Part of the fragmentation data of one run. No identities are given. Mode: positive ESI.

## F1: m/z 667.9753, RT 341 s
[665.4362, 1000], [666.4368, 404], [175.1316, 267], [215.1417, 218], [401.2914, 197], [233.1687, 175], [117.0898, 161], [115.0754, 151], [664.4638, 137], [131.0643, 130],
[302.1987, 126], [174.8430, 119], [392.3076, 112], [216.1397, 109], [272.1855, 109], [663.9191, 105], [267.1761, 102], [419.3036, 102], [335.0596, 98], [603.1700, 98],
[625.3791, 98], [643.5938, 98]

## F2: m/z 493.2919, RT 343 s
[493.2923, 1000], [217.1149, 76], [109.0933, 55], [153.0922, 50], [412.9229, 50], [287.0241, 46], [449.3786, 46], [453.3255, 46], [314.0467, 40], [477.3080, 40],
[490.3704, 38], [281.2303, 36], [129.0865, 34], [179.1428, 34], [195.0241, 34], [318.7923, 34], [414.1174, 34], [441.3579, 34], [471.4374, 34]

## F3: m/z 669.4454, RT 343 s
[669.4476, 1000], [667.4537, 426], [666.4325, 272], [631.1561, 233], [667.7786, 226], [667.5012, 182], [666.4965, 164], [665.4484, 126], [644.6050, 120], [183.0971, 103],
[579.6599, 100], [231.1189, 97], [380.2360, 92], [211.1478, 87], [463.9728, 87], [526.2576, 85], [667.0936, 85], [117.0887, 82], [429.2152, 82], [643.6114, 82],
[667.3188, 82], [192.1309, 77]

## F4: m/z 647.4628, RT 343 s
[337.1055, 1000], [175.1301, 414], [87.0409, 158], [108.0830, 157], [233.1729, 133], [115.0719, 127], [137.1031, 119], [117.0850, 118], [157.1205, 105], [644.0455, 101],
[645.4986, 98], [146.1105, 91], [338.1039, 88], [644.4813, 81], [204.1509, 76], [99.0773, 73], [645.4677, 73], [644.4371, 71], [291.2249, 68], [425.3011, 64],
[203.1316, 62], [224.1739, 59]

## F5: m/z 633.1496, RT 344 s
[633.1527, 1000], [630.3933, 136], [373.0997, 106], [355.0657, 96], [372.1050, 73], [225.0490, 70], [357.0675, 70], [630.8791, 68], [223.0573, 67], [87.0397, 53],
[631.4058, 50], [233.1735, 50], [117.0887, 48], [301.0592, 44], [630.0703, 41], [371.1019, 41], [137.1037, 39], [285.0066, 39], [447.1156, 39], [300.0582, 38],
[431.0773, 35], [359.0653, 32]

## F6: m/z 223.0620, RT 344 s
[207.0335, 1000], [223.0613, 864], [200.9702, 599], [155.9711, 333], [208.0296, 280], [138.0987, 205], [193.0025, 197], [177.0267, 182], [82.9424, 144], [159.9417, 144],
[191.0009, 144]

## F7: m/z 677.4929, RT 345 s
[365.1345, 1000], [117.0880, 697], [175.1323, 560], [108.0826, 373], [337.0995, 331], [233.1722, 242], [674.4080, 240], [366.1422, 235], [137.1014, 179], [204.1571, 172],
[641.1947, 163], [674.9154, 159], [675.4130, 142], [291.2124, 126], [262.1907, 118], [675.4709, 115], [101.0904, 107], [157.1237, 105], [620.1348, 96], [233.2032, 78],
[234.1766, 78], [674.5488, 78]

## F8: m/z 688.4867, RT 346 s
[186.1232, 1000], [215.1454, 631], [175.1325, 589], [117.0862, 446], [244.1648, 398], [233.1722, 307], [273.1866, 297], [157.1015, 260], [685.4520, 255], [447.2879, 238],
[679.4543, 230], [686.4166, 208], [245.1659, 200], [688.4794, 198], [389.2551, 193], [206.1406, 173], [685.9182, 171], [291.2173, 168], [505.3402, 161], [621.4135, 158],
[685.8960, 153], [313.1948, 144]

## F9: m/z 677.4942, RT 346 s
[175.1311, 1000], [233.1691, 904], [117.0874, 798], [365.1330, 792], [204.1508, 612], [108.0812, 416], [166.1233, 357], [262.1955, 329], [337.1009, 329], [137.1046, 283],
[291.2159, 258], [674.9056, 251], [115.0714, 245], [366.1484, 211], [675.4150, 208], [146.1112, 205], [87.0392, 202], [677.4894, 202], [407.3032, 193], [101.0928, 183],
[674.4060, 177], [426.3180, 140]

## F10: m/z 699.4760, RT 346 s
[699.4791, 1000], [81.0282, 47], [697.4297, 45], [696.4417, 41], [697.0062, 40], [186.1222, 28], [467.8199, 22], [559.3817, 22], [426.7328, 21], [85.0965, 21],
[175.1313, 21], [415.3099, 21], [597.1719, 19], [695.9073, 19], [447.3130, 18], [206.1379, 18], [697.5350, 18], [505.8548, 17], [635.0067, 17], [331.2183, 16],
[454.2433, 16], [688.0612, 16]

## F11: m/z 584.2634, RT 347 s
[299.1381, 1000], [584.2623, 248], [301.1532, 157], [286.1299, 151], [300.1409, 127], [288.1461, 53]

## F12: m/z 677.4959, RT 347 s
[117.0857, 1000], [233.1743, 998], [108.0821, 785], [175.1298, 560], [365.1349, 519], [137.1032, 492], [337.1064, 388], [674.4031, 381], [204.1500, 292], [115.0708, 289],
[291.2138, 260], [675.4082, 258], [674.9070, 238], [262.1928, 229], [166.1255, 210], [87.0385, 198], [349.2624, 179], [195.1492, 171], [338.1079, 154], [99.0777, 150],
[320.2342, 131], [674.4803, 106]

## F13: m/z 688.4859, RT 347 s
[186.1208, 1000], [215.1426, 797], [117.0868, 777], [273.1844, 665], [686.4484, 529], [233.1770, 522], [447.2897, 510], [175.1300, 465], [679.4503, 461], [685.4002, 436],
[157.0992, 400], [244.1628, 377], [563.3804, 368], [331.2332, 332], [243.1651, 319], [506.3453, 293], [505.3363, 284], [686.9550, 284], [621.4241, 277], [157.1188, 268],
[302.2081, 248], [99.0756, 245]

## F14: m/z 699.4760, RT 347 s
[699.4767, 1000], [186.1221, 41], [696.4227, 40], [697.4876, 29], [697.4219, 24], [505.3478, 23], [696.9161, 23], [115.0718, 22], [474.3453, 21], [233.1699, 20],
[273.1836, 20], [389.2515, 18], [313.2088, 17], [671.2924, 17], [215.1403, 16], [302.2099, 16], [323.7011, 16], [696.5092, 16], [390.2776, 16], [251.1505, 15],
[217.1075, 14], [337.1056, 14]

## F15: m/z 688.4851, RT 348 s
[186.1219, 1000], [215.1431, 985], [686.4496, 792], [175.1308, 557], [117.0865, 536], [244.1678, 467], [273.1852, 415], [389.2494, 391], [115.0715, 371], [233.1707, 368],
[185.1135, 353], [686.9528, 343], [235.1574, 301], [331.2231, 301], [157.1002, 292], [302.2068, 288], [81.0260, 255], [99.0769, 252], [157.1171, 229], [447.2928, 222],
[621.4217, 173], [679.4551, 173]

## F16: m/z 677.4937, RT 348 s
[175.1307, 1000], [365.1394, 808], [233.1732, 747], [204.1505, 601], [117.0878, 541], [108.0822, 529], [337.1049, 482], [137.1024, 391], [166.1245, 387], [291.2134, 366],
[115.0718, 331], [99.0769, 261], [87.0406, 259], [195.1447, 232], [366.1382, 230], [234.1790, 181], [349.2597, 175], [118.0864, 163], [674.9176, 156], [173.1153, 140],
[291.7184, 136], [157.1204, 130]

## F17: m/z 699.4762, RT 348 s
[699.4753, 1000], [696.4232, 88], [175.1303, 47], [697.5031, 39], [696.9737, 39], [186.1353, 37], [697.4557, 36], [447.2949, 35], [697.4297, 31], [696.9154, 31],
[508.2245, 29], [117.0873, 27], [215.1484, 26], [143.1061, 26], [272.1675, 23], [312.1642, 22], [661.8260, 22], [133.0830, 20], [399.3216, 20], [696.8405, 20],
[662.5384, 19], [85.0977, 18]

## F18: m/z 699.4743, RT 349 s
[699.4749, 1000], [306.2776, 52], [697.4760, 51], [696.9255, 33], [696.4873, 31], [445.1502, 27], [157.0978, 26], [133.0744, 25], [447.3179, 25], [653.4781, 25],
[697.2407, 25], [697.5549, 24], [87.0365, 23], [553.5192, 23], [151.0103, 21], [696.4497, 20], [414.2923, 20], [115.0693, 19], [312.3091, 19], [385.1715, 19],
[485.2372, 19], [697.9345, 19]

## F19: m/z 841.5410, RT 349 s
[841.5388, 1000], [533.3619, 56], [175.1262, 53], [489.3353, 48], [455.1647, 40], [143.0904, 39], [168.1025, 35], [411.1440, 34], [784.8851, 34], [534.1917, 34],
[357.2550, 33], [490.3506, 28], [295.1572, 27], [781.3439, 27], [331.1722, 25], [531.1668, 25], [174.1194, 23], [233.1718, 23], [340.2591, 23], [469.3640, 23],
[551.2969, 23], [291.1481, 22]

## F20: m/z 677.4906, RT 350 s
[365.1380, 1000], [137.1015, 447], [337.0995, 411], [175.1300, 331], [108.0828, 319], [115.0716, 319], [117.0866, 294], [204.1537, 228], [233.1714, 228], [338.1043, 208],
[101.0932, 186], [674.9200, 183], [87.0402, 178], [674.4312, 161], [195.1485, 147], [366.1456, 144], [367.2628, 144], [166.1267, 142], [309.2263, 142], [262.1986, 136],
[118.0991, 122], [291.2160, 122]

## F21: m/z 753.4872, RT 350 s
[753.4877, 1000], [367.1096, 89], [411.1525, 55], [323.0835, 51], [751.5330, 49], [402.2751, 47], [489.3425, 47], [222.1298, 44], [445.3253, 44], [750.1757, 33],
[302.9298, 32], [396.0790, 32], [672.4666, 32], [749.5695, 32], [749.8570, 32], [751.5679, 32], [383.2758, 30], [127.0720, 28], [159.1141, 27], [507.2782, 27],
[358.2964, 26], [427.3084, 26]

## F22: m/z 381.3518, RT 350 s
[381.3473, 1000], [379.1891, 180], [256.2043, 119], [338.3365, 116], [348.9878, 110], [199.1499, 102], [145.0918, 96], [363.1425, 90], [133.1016, 87], [155.1424, 78],
[117.9598, 76], [208.9869, 73], [233.2438, 70], [247.2335, 70], [361.2307, 70], [283.2394, 67], [207.1004, 64], [327.3088, 64], [332.3121, 64], [357.1735, 64],
[95.0826, 61], [125.1328, 61]

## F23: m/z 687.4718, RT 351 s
[684.4535, 1000], [684.9531, 885], [685.4534, 709], [115.0723, 294], [185.1145, 250], [685.5162, 218], [117.0860, 166], [643.2061, 150], [563.3793, 131], [81.0259, 127],
[244.1615, 125], [387.2316, 125], [295.0058, 111], [685.4002, 101], [685.9667, 101], [373.2714, 99], [645.2015, 97], [685.6309, 97], [214.1300, 90], [273.1875, 88],
[355.2883, 88], [243.1522, 82]

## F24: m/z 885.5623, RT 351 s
[885.5660, 1000], [489.3393, 104], [533.3617, 93], [595.3158, 50], [445.3134, 44], [515.3586, 39], [639.3453, 36], [881.5760, 35], [883.0996, 35], [210.0844, 34],
[411.1286, 34], [597.8557, 34], [288.1461, 33], [367.2417, 33], [884.0486, 33], [332.1002, 31], [591.1629, 31], [465.3986, 30], [577.3881, 30], [600.1094, 29],
[194.1606, 28], [278.1456, 28]

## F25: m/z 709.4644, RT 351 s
[709.4638, 1000], [707.4939, 141], [365.1354, 130], [137.1042, 108], [117.0859, 96], [524.4097, 91], [707.4023, 91], [401.2885, 86], [166.1271, 65], [357.2643, 49],
[337.0995, 46], [524.8989, 45], [204.1554, 43], [233.1720, 39], [279.2331, 35], [437.2255, 33], [483.3450, 33], [707.1707, 33], [366.1342, 32], [81.0255, 31],
[195.1431, 31], [533.3047, 29]

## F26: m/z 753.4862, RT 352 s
[753.4913, 1000], [751.5340, 87], [445.3131, 75], [357.2909, 61], [324.0841, 51], [750.5117, 43], [118.0877, 42], [457.0886, 31], [186.1194, 30], [355.3473, 30],
[439.1853, 30], [751.6217, 29], [443.1316, 27], [751.4385, 27], [737.5450, 25], [284.1574, 23], [591.4446, 23], [147.0944, 22], [149.0593, 22], [195.1459, 22],
[273.1860, 22], [419.2154, 22]

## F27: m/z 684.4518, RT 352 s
[684.4529, 1000], [681.4441, 286], [367.1391, 145], [682.5088, 141], [681.9553, 128], [223.0631, 125], [338.1033, 125], [680.9551, 125], [681.5170, 122], [645.2490, 112],
[339.1095, 109], [274.3331, 105], [152.0735, 102], [429.2718, 102], [205.1670, 99], [437.7483, 99], [503.2925, 99], [244.1668, 95], [288.1288, 95], [303.1705, 95],
[337.1070, 92], [301.1026, 89]

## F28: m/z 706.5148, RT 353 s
[365.1352, 1000], [137.1037, 803], [175.1305, 767], [204.1522, 603], [233.1751, 583], [115.0708, 466], [117.0865, 434], [262.1946, 345], [157.1169, 301], [108.0788, 273],
[101.0924, 265], [291.2166, 265], [323.0866, 241], [383.2738, 241], [401.2884, 241], [166.1253, 233], [481.2516, 197], [366.1313, 189], [243.1467, 185], [702.9347, 177],
[234.1860, 173], [704.5358, 173]

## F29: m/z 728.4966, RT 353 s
[728.4942, 1000], [337.1066, 453], [414.2991, 150], [338.1127, 73], [724.9609, 68], [166.1273, 60], [725.4641, 58], [233.1762, 50], [117.0878, 49], [726.0231, 46],
[726.7956, 46], [175.1233, 44], [137.1033, 42], [726.5187, 38], [101.0903, 37], [281.8759, 34], [415.3210, 33], [650.8649, 30], [424.3717, 29], [493.2636, 28],
[645.1806, 28], [244.1503, 27]

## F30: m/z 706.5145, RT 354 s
[175.1305, 1000], [117.0877, 858], [233.1742, 825], [262.1950, 790], [108.0803, 688], [99.0762, 567], [204.1511, 560], [365.1362, 423], [291.2211, 372], [337.0993, 342],
[137.1025, 281], [166.1297, 279], [251.1830, 187], [115.0716, 182], [87.0410, 175], [401.2957, 172], [703.4459, 160], [234.1777, 147], [291.7203, 132], [349.2499, 122],
[159.1276, 119], [101.0929, 106]

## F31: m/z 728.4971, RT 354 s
[728.4958, 1000], [337.1050, 101], [414.3032, 99], [725.4732, 49], [175.1328, 41], [244.1595, 40], [233.1748, 37], [726.4534, 30], [115.0686, 29], [186.1203, 29],
[563.3846, 28], [725.4316, 28], [291.2116, 24], [415.3007, 24], [717.4984, 23], [726.0087, 22], [117.0858, 21], [415.1807, 21], [329.2353, 20], [215.0305, 19],
[564.3510, 18], [677.4597, 18]

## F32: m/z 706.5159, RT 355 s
[175.1316, 1000], [117.0865, 740], [233.1736, 633], [108.0817, 486], [137.1026, 397], [204.1507, 381], [262.1942, 361], [115.0713, 234], [291.2136, 231], [166.1243, 230],
[425.3113, 207], [99.0746, 196], [87.0392, 189], [101.0934, 135], [157.1155, 129], [349.2558, 125], [195.1443, 110], [365.1334, 107], [350.2688, 87], [224.1658, 78],
[309.2260, 76], [159.1347, 73]

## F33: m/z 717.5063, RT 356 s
[215.1444, 1000], [186.1221, 942], [273.1852, 812], [244.1655, 686], [175.1292, 645], [117.0874, 595], [115.0718, 573], [233.1741, 471], [563.3785, 460], [447.2884, 452],
[185.1151, 388], [243.1596, 347], [157.1003, 339], [156.0934, 328], [445.2753, 328], [331.2162, 300], [389.2509, 256], [99.0747, 253], [679.4644, 248], [302.2100, 245],
[176.1381, 218], [677.4420, 209]

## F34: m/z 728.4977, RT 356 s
[728.4958, 1000], [414.3014, 270], [726.5152, 46], [415.3045, 45], [117.0861, 41], [339.2662, 41], [337.1054, 32], [432.3043, 30], [725.5237, 30], [331.2239, 24],
[252.1611, 23], [101.0927, 19], [321.2546, 19], [505.3319, 18], [158.0748, 17], [231.1785, 15], [714.5754, 15], [679.4610, 15], [662.8653, 14], [159.1357, 14],
[356.9164, 14], [717.5082, 14]

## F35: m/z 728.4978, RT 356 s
[728.4961, 1000], [414.3008, 183], [117.0873, 61], [108.0821, 50], [726.5217, 42], [726.9817, 32], [726.0223, 29], [166.1260, 29], [302.2071, 27], [321.2507, 24],
[337.0960, 23], [99.0763, 23], [137.1003, 23], [447.2919, 23], [415.3080, 20], [338.1080, 19], [175.1279, 19], [563.3752, 19], [679.4636, 19], [87.0388, 18],
[694.9735, 18], [355.1404, 17]

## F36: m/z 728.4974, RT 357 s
[728.4949, 1000], [117.0879, 90], [414.3015, 80], [87.0391, 66], [726.0229, 52], [415.2981, 50], [166.1248, 46], [233.1728, 43], [159.1324, 29], [244.1609, 29],
[337.1085, 29], [215.1470, 27], [389.2537, 27], [506.3438, 24], [720.7524, 23], [726.4597, 23], [157.1187, 21], [175.1271, 21], [414.2495, 21], [339.2699, 21],
[137.1047, 20], [157.0993, 20]

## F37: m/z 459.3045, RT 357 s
[347.1779, 1000], [403.2378, 762], [459.3092, 415], [291.1139, 385], [235.0498, 291], [404.2421, 182], [348.1820, 159], [292.1315, 138], [457.3492, 121], [457.2929, 115],
[349.1786, 103], [119.0820, 76], [236.0518, 76], [312.2456, 74], [170.9920, 71], [347.8374, 68], [442.3491, 68], [334.7984, 62], [447.0224, 62], [121.0074, 56],
[341.1840, 56], [347.1331, 56]

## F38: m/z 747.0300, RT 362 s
[186.1208, 1000], [745.5134, 895], [745.1848, 873], [244.1652, 838], [215.1442, 800], [273.1880, 797], [175.1347, 759], [744.8388, 616], [117.0866, 581], [157.1188, 467],
[157.1063, 444], [447.2896, 419], [81.0267, 384], [233.1710, 368], [389.2589, 355], [302.2108, 352], [101.0911, 286], [505.3302, 286], [737.5065, 279], [679.4584, 273],
[621.4188, 232], [99.0758, 229]

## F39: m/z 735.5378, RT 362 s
[233.1757, 1000], [117.0866, 669], [175.1296, 396], [115.0718, 358], [204.1598, 287], [108.0823, 279], [166.1267, 279], [137.1032, 275], [291.2222, 251], [99.0730, 218],
[262.1933, 172], [157.1212, 170], [195.1464, 161], [101.0925, 157], [732.5134, 149], [320.2436, 147], [425.3114, 143], [135.0948, 124], [378.2853, 124], [247.8296, 105],
[657.4730, 99], [466.8135, 90]

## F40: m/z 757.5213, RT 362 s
[757.5186, 1000], [754.4835, 283], [753.4976, 80], [755.5518, 59], [755.4904, 56], [186.1193, 43], [233.1764, 35], [401.2909, 30], [291.2141, 29], [563.3701, 28],
[457.0236, 27], [737.5003, 27], [747.0244, 27], [337.0995, 26], [363.2338, 26], [313.2326, 26], [545.3595, 26], [204.1465, 23], [375.1818, 23], [331.2415, 22],
[87.0387, 21], [195.1395, 21]

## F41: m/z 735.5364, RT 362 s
[233.1736, 1000], [117.0866, 768], [137.1030, 703], [108.0818, 611], [175.1313, 570], [204.1531, 444], [166.1241, 344], [291.2162, 308], [115.0707, 304], [262.1934, 249],
[101.0926, 247], [157.1184, 220], [367.2710, 220], [195.1448, 209], [732.5141, 203], [291.7199, 165], [425.3121, 147], [99.0786, 139], [320.2363, 136], [224.1675, 127],
[541.3921, 112], [657.4596, 108]

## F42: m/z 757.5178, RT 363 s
[757.5184, 1000], [754.4911, 108], [233.1762, 44], [755.5065, 40], [753.4962, 38], [755.5571, 29], [447.2972, 26], [447.8773, 26], [505.3488, 25], [99.0765, 23],
[445.2355, 22], [754.5486, 22], [756.0092, 22], [176.1398, 20], [309.2442, 20], [302.1938, 18], [749.6099, 18], [157.0968, 16], [484.3336, 16], [197.1031, 16],
[337.1088, 16], [367.1114, 16]

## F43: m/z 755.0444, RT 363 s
[753.4924, 1000], [401.3049, 118], [448.2848, 107], [244.1647, 101], [305.8957, 99], [751.4706, 95], [339.2454, 88], [337.1095, 82], [750.2182, 78], [233.1695, 74],
[611.4376, 73], [738.4970, 65], [204.1511, 63], [215.1718, 61], [696.0330, 61], [101.0906, 59], [316.1123, 59], [739.5068, 59], [695.3304, 57], [179.1426, 55],
[227.1946, 55], [445.3001, 55]

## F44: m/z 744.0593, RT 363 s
[186.1196, 1000], [244.1666, 775], [175.1320, 759], [447.2927, 701], [215.1432, 678], [389.2501, 659], [157.0984, 608], [233.1756, 595], [273.1841, 550], [117.0862, 546],
[115.0702, 440], [99.0768, 431], [206.1375, 396], [302.2104, 396], [563.3641, 392], [101.0933, 325], [679.4648, 302], [621.4120, 286], [81.0264, 283], [331.2278, 264],
[505.3316, 260], [619.3889, 241]

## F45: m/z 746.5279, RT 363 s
[186.1222, 1000], [215.1447, 902], [244.1653, 875], [117.0871, 708], [233.1719, 567], [273.1847, 525], [175.1309, 454], [563.3703, 429], [157.1206, 424], [185.1142, 424],
[505.3349, 402], [331.2275, 351], [447.2891, 333], [302.2079, 332], [737.5026, 322], [101.0919, 290], [621.4081, 275], [389.2568, 270], [679.4531, 268], [115.0712, 257],
[445.2700, 257], [360.2481, 254]

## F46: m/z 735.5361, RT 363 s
[175.1299, 1000], [233.1750, 888], [117.0860, 847], [166.1232, 701], [115.0718, 611], [108.0830, 564], [262.1973, 533], [204.1530, 523], [157.1188, 430], [99.0761, 303],
[137.1026, 247], [291.2096, 217], [291.7228, 200], [320.2403, 196], [234.1716, 183], [483.3611, 164], [425.3124, 150], [407.2961, 140], [349.2590, 138], [289.1954, 129],
[101.0929, 127], [292.2172, 123]

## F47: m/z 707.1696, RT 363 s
[707.1716, 1000], [447.1145, 115], [373.0968, 110], [357.0663, 99], [365.1384, 99], [431.0884, 87], [299.0630, 64], [355.0681, 63], [225.0619, 60], [372.0949, 54],
[356.0697, 52], [445.1167, 51], [301.0648, 50], [337.1109, 47], [430.0829, 47], [432.0871, 40], [223.0678, 39], [298.0846, 39], [371.0919, 37], [361.0239, 36],
[342.9894, 35], [251.9680, 34]

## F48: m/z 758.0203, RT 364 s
[758.0165, 1000], [756.5110, 285], [754.4960, 89], [117.0853, 54], [755.5475, 52], [166.1270, 34], [755.4814, 31], [755.0493, 28], [365.1384, 21], [563.3712, 19],
[661.6829, 19], [463.2665, 17], [89.0535, 17], [360.7569, 15], [741.6894, 15], [175.1353, 15], [707.7928, 15], [214.1372, 14], [99.0807, 14], [337.0899, 14],
[658.4776, 14], [680.4457, 14]

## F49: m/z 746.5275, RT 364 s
[244.1644, 1000], [215.1450, 992], [186.1208, 945], [273.1857, 919], [117.0885, 914], [302.2088, 708], [233.1728, 672], [99.0771, 480], [175.1310, 471], [563.3830, 465],
[331.2305, 453], [157.1021, 451], [157.1169, 445], [389.2555, 433], [737.5020, 410], [101.0912, 388], [243.1575, 382], [115.0727, 380], [505.3344, 376], [185.1145, 359],
[447.2943, 359], [744.8414, 355]

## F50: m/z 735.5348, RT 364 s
[117.0882, 1000], [175.1323, 922], [233.1754, 695], [204.1530, 665], [115.0716, 425], [262.1933, 400], [157.1193, 333], [137.1040, 326], [291.2148, 307], [166.1249, 251],
[195.1347, 143], [159.1358, 141], [367.2684, 141], [349.2593, 140], [87.0393, 138], [425.3142, 134], [224.1645, 130], [525.3580, 123], [108.0847, 121], [496.3295, 104],
[146.1072, 102], [253.1891, 102]

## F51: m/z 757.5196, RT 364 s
[757.5168, 1000], [754.4888, 61], [753.4941, 47], [754.5312, 43], [206.1395, 33], [755.0363, 30], [756.0115, 30], [117.0895, 25], [505.3399, 24], [117.1017, 22],
[99.0778, 22], [621.4125, 19], [755.5704, 19], [755.5007, 17], [446.3232, 16], [87.0396, 16], [737.4833, 15], [369.1635, 14], [415.2022, 14], [673.8728, 14],
[291.2163, 13], [447.2862, 13]

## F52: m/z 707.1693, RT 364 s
[707.1689, 1000], [365.1354, 313], [373.0953, 154], [374.0996, 106], [357.2559, 100], [366.1405, 90], [282.0541, 88], [356.0692, 80], [703.5445, 78], [673.9282, 76],
[657.8719, 70], [446.1143, 64], [351.2272, 60], [372.1079, 60], [157.1222, 58], [275.1891, 58], [225.0767, 56], [283.0480, 56], [223.0598, 54], [251.1235, 54],
[662.5320, 54], [702.1797, 54]

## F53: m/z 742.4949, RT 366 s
[742.4962, 1000], [215.1445, 434], [273.1860, 266], [387.2311, 260], [447.2875, 250], [117.0900, 240], [115.0707, 224], [244.1674, 217], [331.7317, 194], [389.2506, 194],
[157.1150, 184], [739.5213, 161], [175.1304, 158], [302.2019, 158], [186.1222, 155], [505.3438, 151], [371.2385, 132], [214.1349, 128], [739.5768, 128], [331.2229, 122],
[243.1581, 118], [429.3658, 118]

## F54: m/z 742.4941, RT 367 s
[742.4923, 1000], [331.2179, 366], [117.0866, 278], [739.5400, 230], [206.1446, 223], [387.2402, 188], [621.4145, 152], [215.1385, 142], [273.1886, 139], [679.5220, 133],
[363.9174, 126], [740.5224, 126], [176.1413, 123], [623.4843, 123], [563.3785, 117], [503.3146, 113], [347.7205, 110], [325.8945, 107], [272.2202, 104], [622.4363, 104],
[545.3759, 100], [188.1625, 97]

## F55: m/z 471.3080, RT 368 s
[471.3080, 1000], [171.9624, 60], [82.0686, 58], [413.2076, 56], [155.0033, 50], [336.8051, 50], [322.9015, 48], [342.3144, 48], [257.2109, 46], [327.1976, 46],
[463.0193, 46], [226.9457, 44], [268.2659, 44], [317.2055, 44], [343.0546, 44], [466.9197, 44], [139.0284, 42], [203.1799, 42], [232.8900, 38], [407.2182, 38],
[201.1566, 36], [190.8997, 34]

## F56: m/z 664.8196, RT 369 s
[108.0806, 1000], [551.3326, 805], [357.2745, 771], [607.3876, 500], [117.0883, 483], [99.0808, 398], [137.1036, 390], [233.1757, 322], [291.2201, 297], [429.0863, 297],
[175.1221, 288], [97.0565, 271], [337.1000, 271], [622.0468, 271], [102.0930, 263], [497.3189, 254], [121.9887, 246], [89.0490, 237], [123.0392, 237], [166.1196, 229],
[333.1983, 229], [552.3317, 229]

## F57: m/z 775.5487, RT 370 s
[244.1663, 1000], [175.1307, 604], [117.0893, 597], [215.1423, 577], [186.1214, 549], [101.0906, 491], [233.1748, 461], [505.3417, 358], [273.1855, 328], [115.0731, 314],
[563.3846, 311], [775.5472, 283], [503.3144, 280], [389.7798, 256], [360.2582, 252], [360.7467, 232], [331.2318, 215], [87.0376, 212], [448.3058, 212], [99.0767, 208],
[302.7113, 208], [389.2568, 208]

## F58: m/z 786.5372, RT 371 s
[786.5402, 1000], [783.8904, 48], [784.2115, 45], [784.5442, 39], [665.3091, 38], [337.0938, 36], [621.4313, 33], [784.0583, 33], [186.1317, 32], [783.5974, 31],
[287.1977, 28], [783.5374, 26], [264.1830, 25], [781.8745, 24], [233.1815, 23], [679.4482, 23], [117.0898, 22], [730.1177, 21], [776.0785, 21], [784.8704, 20],
[249.8154, 19], [726.8045, 19]

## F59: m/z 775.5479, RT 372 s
[244.1656, 1000], [273.1855, 995], [186.1222, 910], [215.1449, 830], [175.1312, 799], [302.2066, 714], [117.0867, 588], [563.3815, 517], [505.3389, 410], [157.0990, 402],
[214.1358, 385], [233.1748, 351], [621.4258, 310], [115.0725, 308], [389.2493, 301], [157.1191, 295], [185.1147, 288], [679.4634, 255], [447.3041, 238], [81.0249, 220],
[447.2894, 220], [101.0926, 216]

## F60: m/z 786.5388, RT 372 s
[786.5396, 1000], [784.5323, 39], [117.0851, 26], [784.0615, 25], [783.5410, 21], [429.2866, 18], [784.1918, 17], [389.2582, 17], [273.1878, 16], [447.3063, 16],
[287.7052, 16], [387.2879, 16], [410.2642, 16], [783.8765, 15], [175.1356, 14], [589.5139, 14], [719.5258, 14], [727.7920, 14], [299.1844, 13], [215.1460, 13],
[471.2991, 13], [179.0774, 12]

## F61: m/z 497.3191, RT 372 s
[497.3241, 1000], [489.8026, 161], [426.7895, 110], [381.7977, 87], [363.7985, 78], [336.8001, 76], [471.7906, 76], [354.8099, 57], [359.8122, 57], [397.8040, 48],
[117.0903, 46], [318.7943, 44], [447.9941, 41], [453.7932, 41], [95.0835, 38], [159.9890, 38], [338.1124, 35], [426.7267, 35], [364.7949, 34], [364.8167, 34],
[426.3058, 34], [495.3430, 34]

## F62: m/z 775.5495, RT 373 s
[215.1438, 1000], [186.1221, 867], [117.0870, 858], [273.1858, 809], [302.2080, 758], [244.1672, 744], [175.1328, 479], [389.2564, 476], [233.1738, 449], [505.3337, 412],
[99.0765, 389], [214.1361, 386], [157.1144, 324], [771.5112, 324], [447.2979, 317], [331.2279, 315], [772.0172, 310], [185.1151, 306], [563.3753, 254], [445.2820, 249],
[679.4572, 246], [621.4200, 242]

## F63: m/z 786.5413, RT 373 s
[786.5392, 1000], [784.0615, 49], [784.5579, 47], [337.1008, 23], [117.0862, 23], [365.1342, 19], [505.3333, 18], [157.0981, 17], [783.5554, 16], [447.2926, 15],
[783.6006, 14], [783.7410, 14], [340.2133, 13], [696.7232, 13], [736.7184, 12], [195.8029, 12], [366.1390, 12], [185.1134, 12], [331.7257, 12], [234.1875, 11],
[619.4395, 11], [235.1591, 10]

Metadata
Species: Homo sapiens
MS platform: maXis
Material: feces
Clinical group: healthy
Title: DrugMetabolism
